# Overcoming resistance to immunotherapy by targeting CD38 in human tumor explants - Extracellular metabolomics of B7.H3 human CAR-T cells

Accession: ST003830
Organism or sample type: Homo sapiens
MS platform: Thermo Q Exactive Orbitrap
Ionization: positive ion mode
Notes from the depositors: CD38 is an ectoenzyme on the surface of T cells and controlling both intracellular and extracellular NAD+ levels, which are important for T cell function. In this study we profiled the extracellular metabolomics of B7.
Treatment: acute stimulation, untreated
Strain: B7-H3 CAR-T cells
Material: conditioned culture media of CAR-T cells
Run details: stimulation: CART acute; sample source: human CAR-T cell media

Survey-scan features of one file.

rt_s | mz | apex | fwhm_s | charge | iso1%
548 | 219.027 | 4.6e5 | 6 | - | -
548 | 191.066 | 4.5e5 | 8 | - | -
548 | 250.092 | 3.6e5 | 6 | - | -
549 | 323.095 | 1.8e6 | 8 | - | -
549 | 127.039 | 1.5e6 | 16 | - | -
549 | 495.076 | 1.2e6 | 8 | - | -
549 | 198.076 | 5.9e5 | 14 | - | -
549 | 389.167 | 5.1e5 | 10 | - | -
549 | 315.088 | 4.5e5 | 9 | - | -
549 | 323.000 | 4.4e5 | 9 | - | -
549 | 222.097 | 3.9e5 | 8 | - | -
550 | 301.074 | 7.0e5 | 9 | - | -
550 | 165.051 | 6.4e5 | 13 | - | -
550 | 487.090 | 5.3e5 | 7 | - | -
550 | 595.125 | 3.9e5 | 8 | - | -
552 | 515.190 | 1.9e6 | 7 | - | -
552 | 302.135 | 1.7e6 | 14 | - | -
552 | 130.042 | 1.6e6 | 15 | - | -
552 | 579.152 | 1.3e6 | 16 | - | -
552 | 286.151 | 9.3e5 | 13 | - | -
552 | 950.930 | 5.8e5 | 7 | - | -
552 | 212.090 | 3.2e5 | 7 | - | -
553 | 357.108 | 3.1e6 | 8 | - | -
553 | 147.054 | 6.3e5 | 6 | - | -
553 | 130.032 | 6.0e5 | 5 | - | -
553 | 176.128 | 3.8e5 | 8 | - | -
554 | 130.089 | 2.1e6 | 7 | - | -
554 | 160.108 | 1.1e6 | 10 | - | -
554 | 356.111 | 7.9e5 | 5 | - | -
554 | 189.124 | 6.2e5 | 8 | - | -
554 | 130.036 | 5.7e5 | 8 | - | -
554 | 297.130 | 5.2e5 | 10 | - | -
555 | 185.032 | 3.4e6 | 13 | - | -
555 | 147.123 | 2.4e6 | 7 | - | -
555 | 373.081 | 8.8e5 | 6 | - | -
555 | 147.060 | 7.9e5 | 13 | - | -
555 | 337.109 | 7.4e5 | 8 | - | -
555 | 110.027 | 4.3e5 | 14 | - | -
556 | 147.057 | 2.1e6 | 6 | - | -
556 | 175.119 | 1.8e6 | 8 | - | -
556 | 130.034 | 1.8e6 | 11 | - | -
556 | 130.066 | 1.4e6 | 7 | - | -
556 | 170.081 | 1.0e6 | 17 | - | -
556 | 315.128 | 9.8e5 | 14 | - | -
556 | 163.080 | 9.6e5 | 7 | - | -
556 | 359.091 | 8.8e5 | 6 | - | -
556 | 242.284 | 6.8e5 | 25 | - | -
556 | 337.097 | 5.2e5 | 7 | - | -
556 | 107.060 | 3.6e5 | 28 | - | -
557 | 481.195 | 5.9e5 | 8 | - | -
558 | 293.145 | 1.5e6 | 13 | - | -
558 | 110.060 | 1.4e6 | 47 | - | -
558 | 358.164 | 1.0e6 | 16 | - | -
558 | 85.052 | 8.9e5 | 13 | - | -
558 | 111.044 | 8.9e5 | 17 | - | -
558 | 75.031 | 4.1e5 | 9 | - | -
560 | 190.119 | 3.5e6 | 13 | - | -
560 | 173.092 | 1.4e6 | 13 | - | -
560 | 315.115 | 1.0e6 | 11 | - | -
560 | 187.108 | 7.7e5 | 8 | - | -
560 | 153.066 | 6.1e5 | 33 | - | -
560 | 461.184 | 5.6e5 | 7 | - | -
560 | 311.124 | 5.1e5 | 15 | - | -
561 | 147.029 | 3.4e6 | 13 | - | -
561 | 130.010 | 3.1e6 | 13 | - | -
561 | 140.071 | 2.1e6 | 22 | - | -
561 | 157.097 | 1.3e6 | 21 | - | -
561 | 112.039 | 1.2e6 | 14 | - | -
561 | 112.076 | 7.1e5 | 29 | - | -
561 | 211.108 | 6.2e5 | 31 | - | -
561 | 103.087 | 4.8e5 | 18 | - | -
561 | 225.054 | 4.7e5 | 11 | - | -
562 | 139.087 | 6.9e5 | 25 | - | -
562 | 212.101 | 6.1e5 | 15 | - | -
562 | 127.087 | 5.4e5 | 21 | - | -
563 | 295.114 | 3.2e6 | 16 | 1 | 16
563 | 259.092 | 1.3e6 | 10 | - | -
563 | 277.103 | 1.1e6 | 16 | - | -
563 | 317.095 | 1.1e6 | 11 | - | -
563 | 203.080 | 6.0e5 | 13 | - | -
563 | 169.097 | 5.7e5 | 14 | - | -
563 | 199.108 | 5.1e5 | 17 | - | -
563 | 82.065 | 3.9e5 | 21 | - | -
564 | 130.091 | 1.7e6 | 11 | - | -
564 | 290.085 | 1.6e6 | 10 | - | -
564 | 269.062 | 9.4e5 | 11 | - | -
564 | 912.733 | 5.7e5 | 11 | - | -
565 | 147.125 | 1.8e6 | 11 | - | -
566 | 261.144 | 1.0e6 | 10 | - | -
566 | 301.099 | 4.2e5 | 7 | - | -
568 | 88.039 | 2.4e6 | 10 | - | -
568 | 74.024 | 1.7e6 | 10 | - | -
568 | 232.082 | 8.6e5 | 14 | - | -
568 | 167.082 | 8.1e5 | 54 | - | -
568 | 181.097 | 4.0e5 | 14 | - | -
568 | 139.098 | 3.3e5 | 20 | - | -
569 | 157.061 | 1.3e6 | 10 | - | -
569 | 231.098 | 1.2e6 | 17 | - | -
569 | 134.058 | 1.1e6 | 11 | - | -
569 | 950.820 | 5.8e5 | 13 | - | -
569 | 287.084 | 5.4e5 | 9 | - | -
569 | 70.029 | 5.3e5 | 7 | - | -
569 | 147.088 | 5.2e5 | 7 | - | -
569 | 88.059 | 4.8e5 | 9 | - | -
569 | 196.057 | 3.6e5 | 7 | - | -
569 | 112.112 | 3.6e5 | 25 | - | -
570 | 177.025 | 1.9e6 | 13 | - | -
570 | 318.130 | 1.2e6 | 3 | - | -
570 | 445.093 | 9.2e5 | 11 | - | -
570 | 950.928 | 8.5e5 | 7 | - | -
570 | 176.103 | 8.0e5 | 9 | - | -
570 | 298.040 | 4.9e5 | 10 | - | -
570 | 219.996 | 4.4e5 | 10 | - | -
570 | 233.124 | 4.0e5 | 9 | - | -
570 | 142.050 | 3.9e5 | 43 | - | -
570 | 192.999 | 3.2e5 | 11 | - | -
571 | 285.069 | 7.7e5 | 12 | - | -
571 | 72.081 | 4.7e5 | 15 | - | -
571 | 204.134 | 3.9e5 | 8 | - | -
571 | 200.092 | 3.3e5 | 23 | - | -
571 | 280.102 | 3.2e5 | 22 | - | -
571 | 154.086 | 3.1e5 | 69 | - | -
572 | 199.072 | 4.8e5 | 12 | - | -
572 | 264.119 | 4.1e5 | 9 | - | -
573 | 868.368 | 1.4e6 | 15 | 2 | 74
573 | 219.134 | 1.1e6 | 13 | - | -
573 | 288.119 | 5.5e5 | 22 | - | -
573 | 133.069 | 3.9e5 | 14 | - | -
573 | 124.039 | 3.5e5 | 50 | - | -
574 | 161.129 | 2.6e6 | 13 | 1 | 11
574 | 191.066 | 2.2e6 | 13 | - | -
574 | 87.044 | 2.1e6 | 10 | - | -
574 | 876.882 | 1.1e6 | 15 | 2 | 101
574 | 299.135 | 8.2e5 | 18 | - | -
574 | 245.077 | 7.1e5 | 10 | - | -
574 | 228.111 | 6.3e5 | 14 | - | -
574 | 189.087 | 4.8e5 | 18 | - | -
574 | 143.082 | 4.6e5 | 63 | - | -
574 | 295.096 | 3.9e5 | 8 | - | -
574 | 237.108 | 3.6e5 | 16 | - | -
574 | 879.358 | 3.2e5 | 6 | - | -
576 | 210.087 | 1.6e6 | 14 | 1 | 11
576 | 249.096 | 1.5e6 | 10 | - | -
576 | 120.044 | 1.4e6 | 12 | - | -
576 | 330.123 | 7.4e5 | 13 | - | -
576 | 877.884 | 6.5e5 | 18 | - | -
576 | 204.111 | 5.3e5 | 9 | - | -
576 | 173.056 | 4.1e5 | 14 | - | -
576 | 307.104 | 4.1e5 | 10 | - | -
576 | 342.103 | 3.7e5 | 13 | - | -
576 | 148.083 | 3.6e5 | 20 | - | -
577 | 267.098 | 2.4e6 | 12 | - | -
577 | 213.048 | 3.4e5 | 14 | - | -
578 | 186.087 | 5.1e5 | 31 | - | -
578 | 339.103 | 4.8e5 | 14 | - | -
578 | 197.092 | 4.3e5 | 38 | - | -
578 | 348.090 | 4.0e5 | 9 | - | -
578 | 227.103 | 3.3e5 | 17 | - | -
579 | 148.097 | 7.3e5 | 14 | - | -
579 | 302.098 | 7.1e5 | 15 | - | -
579 | 181.109 | 6.9e5 | 15 | - | -
579 | 326.108 | 5.5e5 | 10 | - | -
579 | 256.093 | 5.4e5 | 15 | - | -
579 | 229.082 | 4.5e5 | 13 | - | -
579 | 289.079 | 4.2e5 | 14 | - | -
580 | 152.047 | 7.2e5 | 128 | - | -
580 | 317.145 | 4.9e5 | 16 | - | -
580 | 123.055 | 4.1e5 | 146 | - | -
580 | 445.193 | 3.3e5 | 9 | - | -
580 | 188.056 | 3.2e5 | 14 | - | -
581 | 83.060 | 3.5e6 | 26 | - | -
581 | 110.057 | 1.2e6 | 5 | - | -
581 | 268.093 | 8.5e5 | 12 | - | -
581 | 219.098 | 8.1e5 | 13 | - | -
581 | 150.014 | 6.6e5 | 10 | - | -
581 | 274.103 | 6.2e5 | 22 | - | -
581 | 312.068 | 5.7e5 | 13 | - | -
581 | 301.151 | 4.6e5 | 17 | - | -
581 | 951.154 | 4.4e5 | 15 | - | -
581 | 217.082 | 3.9e5 | 25 | - | -
581 | 465.169 | 3.1e5 | 7 | - | -
583 | 365.105 | 1.8e6 | 14 | - | -
583 | 178.071 | 7.5e5 | 21 | - | -
583 | 399.145 | 6.2e5 | 10 | - | -
584 | 131.054 | 3.5e6 | 12 | - | -
584 | 315.154 | 1.0e6 | 12 | - | -
584 | 157.074 | 9.6e5 | 13 | - | -
584 | 324.068 | 5.0e5 | 15 | - | -
584 | 115.075 | 3.9e5 | 33 | - | -
584 | 273.065 | 3.7e5 | 8 | - | -
584 | 327.130 | 3.7e5 | 13 | - | -
584 | 140.082 | 3.3e5 | 46 | - | -
584 | 290.269 | 3.2e5 | 114 | - | -
585 | 125.071 | 2.3e6 | 31 | - | -
585 | 150.076 | 1.5e6 | 10 | - | -
585 | 384.115 | 1.3e6 | 12 | 1 | 17
585 | 175.119 | 1.2e6 | 18 | - | -
585 | 311.095 | 1.1e6 | 14 | - | -
585 | 194.085 | 9.1e5 | 54 | - | -
585 | 205.118 | 9.0e5 | 10 | - | -
585 | 158.154 | 5.8e5 | 46 | - | -
585 | 184.027 | 5.4e5 | 8 | - | -
585 | 79.043 | 5.2e5 | 12 | - | -
585 | 117.066 | 4.5e5 | 10 | - | -
585 | 257.149 | 3.7e5 | 8 | - | -
585 | 343.190 | 3.5e5 | 15 | - | -
585 | 127.039 | 3.3e5 | 33 | - | -
585 | 180.077 | 3.1e5 | 22 | - | -
586 | 110.057 | 3.1e6 | 8 | - | -
586 | 235.129 | 2.8e6 | 10 | 1 | 7
586 | 216.063 | 1.5e6 | 10 | - | -
586 | 243.074 | 8.0e5 | 9 | - | -
586 | 154.098 | 6.0e5 | 35 | - | -
586 | 353.119 | 4.6e5 | 16 | - | -
586 | 188.092 | 4.3e5 | 15 | - | -
586 | 950.710 | 4.3e5 | 17 | - | -
586 | 107.047 | 4.3e5 | 7 | - | -
586 | 248.137 | 3.8e5 | 9 | - | -
586 | 164.085 | 3.7e5 | 18 | - | -
587 | 300.130 | 5.2e5 | 16 | - | -
587 | 252.108 | 4.5e5 | 14 | - | -
587 | 152.082 | 4.1e5 | 15 | - | -
587 | 273.108 | 4.0e5 | 36 | - | -
587 | 142.086 | 3.7e5 | 22 | - | -
588 | 148.053 | 2.0e6 | 13 | - | -
588 | 148.052 | 7.1e5 | 13 | - | -
588 | 200.056 | 4.8e5 | 13 | - | -
588 | 495.126 | 4.7e5 | 13 | - | -
589 | 224.067 | 9.6e5 | 9 | - | -
589 | 70.065 | 6.2e5 | 5 | - | -
589 | 912.800 | 3.9e5 | 12 | - | -
589 | 245.124 | 3.3e5 | 21 | - | -
589 | 178.123 | 3.2e5 | 73 | - | -
591 | 148.054 | 2.9e6 | 12 | - | -
591 | 148.012 | 9.1e5 | 10 | - | -
591 | 194.118 | 6.9e5 | 138 | - | -
592 | 164.092 | 1.8e6 | 13 | - | -
592 | 70.065 | 1.1e6 | 7 | - | -
592 | 107.065 | 6.9e5 | 12 | - | -
592 | 89.055 | 6.3e5 | 12 | - | -
592 | 159.083 | 5.5e5 | 7 | - | -
592 | 361.059 | 4.7e5 | 8 | - | -
592 | 125.000 | 3.9e5 | 10 | - | -
592 | 339.065 | 3.7e5 | 10 | - | -
592 | 185.071 | 3.5e5 | 9 | - | -
592 | 321.018 | 3.4e5 | 10 | - | -
593 | 262.051 | 3.5e6 | 12 | - | -
593 | 192.024 | 2.1e6 | 12 | - | -
593 | 149.058 | 1.9e6 | 12 | - | -
593 | 114.055 | 1.4e6 | 17 | - | -
593 | 130.045 | 1.4e6 | 8 | - | -
593 | 130.046 | 1.2e6 | 10 | - | -
593 | 131.034 | 1.2e6 | 12 | - | -
593 | 177.100 | 1.1e6 | 12 | - | -
593 | 317.083 | 8.9e5 | 9 | - | -
593 | 153.071 | 7.8e5 | 9 | - | -
593 | 130.098 | 7.5e5 | 16 | - | -
593 | 215.114 | 6.8e5 | 10 | - | -
593 | 85.028 | 5.9e5 | 14 | - | -
593 | 391.182 | 4.1e5 | 10 | - | -
594 | 299.036 | 9.9e5 | 12 | - | -
594 | 226.038 | 6.3e5 | 13 | - | -
594 | 375.151 | 5.2e5 | 46 | - | -
594 | 170.042 | 5.1e5 | 12 | - | -
594 | 172.061 | 4.0e5 | 38 | - | -
594 | 392.288 | 3.9e5 | 247 | - | -
595 | 115.087 | 2.1e6 | 13 | - | -
595 | 319.161 | 2.1e6 | 13 | 1 | 16
595 | 214.059 | 1.7e6 | 10 | - | -
595 | 212.005 | 9.4e5 | 12 | - | -
595 | 206.055 | 7.9e5 | 14 | - | -
595 | 141.066 | 6.4e5 | 15 | - | -
595 | 133.097 | 5.3e5 | 12 | - | -
595 | 202.180 | 4.7e5 | 141 | - | -
596 | 249.145 | 2.5e6 | 12 | 1 | 10
596 | 269.026 | 1.2e6 | 14 | - | -
596 | 200.103 | 1.0e6 | 14 | - | -
596 | 160.074 | 7.2e5 | 13 | - | -
596 | 158.093 | 5.2e5 | 15 | - | -
598 | 291.640 | 1.9e6 | 103 | 2 | 30
598 | 176.097 | 5.6e5 | 9 | - | -
598 | 159.070 | 4.8e5 | 7 | - | -
598 | 128.107 | 4.2e5 | 96 | - | -
598 | 154.050 | 4.1e5 | 13 | - | -
598 | 117.074 | 3.6e5 | 20 | - | -
599 | 332.193 | 8.5e5 | 12 | - | -
599 | 356.155 | 7.5e5 | 18 | - | -
599 | 164.067 | 6.2e5 | 68 | - | -
599 | 230.114 | 4.3e5 | 21 | - | -
599 | 115.095 | 3.2e5 | 71 | - | -
600 | 241.130 | 2.5e6 | 13 | 1 | 12
600 | 259.140 | 1.9e6 | 16 | - | -
600 | 219.134 | 5.8e5 | 15 | - | -
600 | 294.985 | 4.3e5 | 12 | - | -
600 | 246.156 | 3.6e5 | 16 | - | -
601 | 178.009 | 1.8e6 | 10 | - | -
601 | 273.003 | 1.6e6 | 12 | - | -
601 | 285.119 | 1.6e6 | 14 | 1 | 12
601 | 124.087 | 1.4e6 | 136 | - | -
601 | 271.140 | 1.1e6 | 12 | - | -
601 | 252.134 | 9.3e5 | 14 | - | -
601 | 218.114 | 6.8e5 | 10 | - | -
601 | 263.087 | 6.5e5 | 14 | - | -
601 | 342.139 | 6.1e5 | 7 | - | -
601 | 171.149 | 4.7e5 | 25 | - | -
601 | 150.058 | 4.2e5 | 46 | - | -
601 | 126.066 | 3.7e5 | 70 | - | -
601 | 98.060 | 3.7e5 | 24 | - | -
601 | 321.140 | 3.6e5 | 30 | - | -
601 | 302.146 | 3.5e5 | 16 | - | -
602 | 238.092 | 2.3e6 | 13 | - | -
602 | 202.071 | 1.1e6 | 15 | - | -
602 | 144.982 | 1.1e6 | 118 | - | -
602 | 260.074 | 7.9e5 | 16 | - | -
602 | 279.119 | 3.6e5 | 14 | - | -
603 | 139.055 | 3.5e6 | 9 | - | -
603 | 177.062 | 2.2e6 | 9 | - | -
603 | 74.024 | 1.9e6 | 9 | - | -
603 | 157.061 | 7.8e5 | 9 | - | -
603 | 275.087 | 7.8e5 | 16 | - | -
603 | 329.062 | 6.1e5 | 12 | - | -
603 | 218.150 | 6.0e5 | 13 | - | -
603 | 327.076 | 4.2e5 | 10 | - | -
603 | 92.046 | 4.1e5 | 9 | - | -
603 | 289.052 | 3.9e5 | 8 | - | -
604 | 215.018 | 1.3e6 | 8 | - | -
604 | 228.196 | 8.0e5 | 146 | - | -
604 | 912.799 | 3.3e5 | 12 | - | -
604 | 280.102 | 3.2e5 | 30 | - | -
606 | 191.139 | 3.2e5 | 15 | - | -
607 | 166.064 | 1.0e6 | 7 | - | -
607 | 204.098 | 7.1e5 | 16 | - | -
607 | 370.004 | 3.6e5 | 17 | - | -
608 | 321.093 | 1.4e6 | 13 | 1 | 13
608 | 201.087 | 4.3e5 | 18 | - | -
608 | 173.021 | 3.9e5 | 8 | - | -
609 | 287.110 | 7.0e5 | 12 | - | -
609 | 287.159 | 3.8e5 | 10 | - | -
609 | 309.092 | 3.2e5 | 12 | - | -
610 | 273.119 | 9.4e5 | 20 | - | -
610 | 348.022 | 4.2e5 | 22 | - | -
611 | 309.129 | 1.6e6 | 15 | - | -
611 | 166.127 | 3.8e5 | 14 | - | -
611 | 250.051 | 3.5e5 | 25 | - | -
613 | 292.103 | 2.9e6 | 14 | 1 | 10
613 | 250.092 | 2.1e6 | 14 | 1 | 11
613 | 210.035 | 1.2e6 | 16 | - | -
613 | 166.077 | 1.2e6 | 23 | - | -
613 | 88.076 | 9.7e5 | 82 | - | -
613 | 172.072 | 9.0e5 | 10 | - | -
613 | 273.130 | 6.0e5 | 12 | - | -
613 | 271.104 | 5.4e5 | 14 | - | -
613 | 146.980 | 5.2e5 | 72 | - | -
613 | 168.138 | 5.0e5 | 109 | - | -
613 | 232.129 | 3.8e5 | 10 | - | -
613 | 332.095 | 3.5e5 | 7 | - | -
613 | 250.155 | 3.5e5 | 15 | - | -
614 | 128.071 | 3.2e6 | 5 | - | -
614 | 130.159 | 1.5e6 | 140 | - | -
614 | 123.040 | 1.2e6 | 75 | - | -
614 | 335.156 | 1.1e6 | 15 | 1 | 15
614 | 234.109 | 1.1e6 | 14 | - | -
614 | 361.102 | 8.2e5 | 10 | - | -
614 | 148.072 | 7.1e5 | 9 | - | -
614 | 164.056 | 4.6e5 | 30 | - | -
614 | 160.108 | 3.8e5 | 45 | - | -
614 | 172.097 | 3.3e5 | 100 | - | -
615 | 188.053 | 2.1e6 | 15 | - | -
615 | 275.135 | 1.4e6 | 12 | - | -
615 | 383.084 | 8.4e5 | 10 | - | -
615 | 192.068 | 6.5e5 | 18 | - | -
615 | 292.027 | 6.3e5 | 18 | - | -
615 | 324.059 | 5.0e5 | 16 | - | -
616 | 298.101 | 2.5e6 | 10 | 1 | 13
616 | 263.135 | 2.1e6 | 13 | 1 | 14
616 | 166.078 | 1.8e6 | 21 | - | -
616 | 314.075 | 9.2e5 | 8 | - | -
616 | 166.129 | 5.7e5 | 14 | - | -
616 | 112.051 | 5.1e5 | 17 | - | -
616 | 89.071 | 4.7e5 | 78 | - | -
617 | 270.045 | 2.8e6 | 18 | - | -
617 | 255.047 | 9.7e5 | 13 | - | -
617 | 190.082 | 7.5e5 | 9 | - | -
617 | 343.161 | 3.5e5 | 13 | - | -
617 | 190.119 | 3.4e5 | 16 | - | -
618 | 175.083 | 1.2e6 | 10 | - | -
618 | 269.048 | 7.6e5 | 17 | - | -
618 | 244.048 | 7.1e5 | 17 | - | -
618 | 339.121 | 6.7e5 | 16 | 1 | 23
618 | 245.113 | 4.6e5 | 14 | - | -
618 | 247.129 | 4.3e5 | 10 | - | -
618 | 277.029 | 4.0e5 | 10 | - | -
618 | 259.092 | 4.0e5 | 13 | - | -
619 | 167.068 | 1.1e6 | 20 | - | -
619 | 294.130 | 5.0e5 | 25 | - | -
619 | 176.056 | 4.5e5 | 13 | - | -
619 | 279.155 | 4.3e5 | 29 | - | -
619 | 206.114 | 3.2e5 | 18 | - | -
621 | 302.098 | 1.7e6 | 16 | - | -
621 | 248.124 | 1.1e6 | 23 | - | -
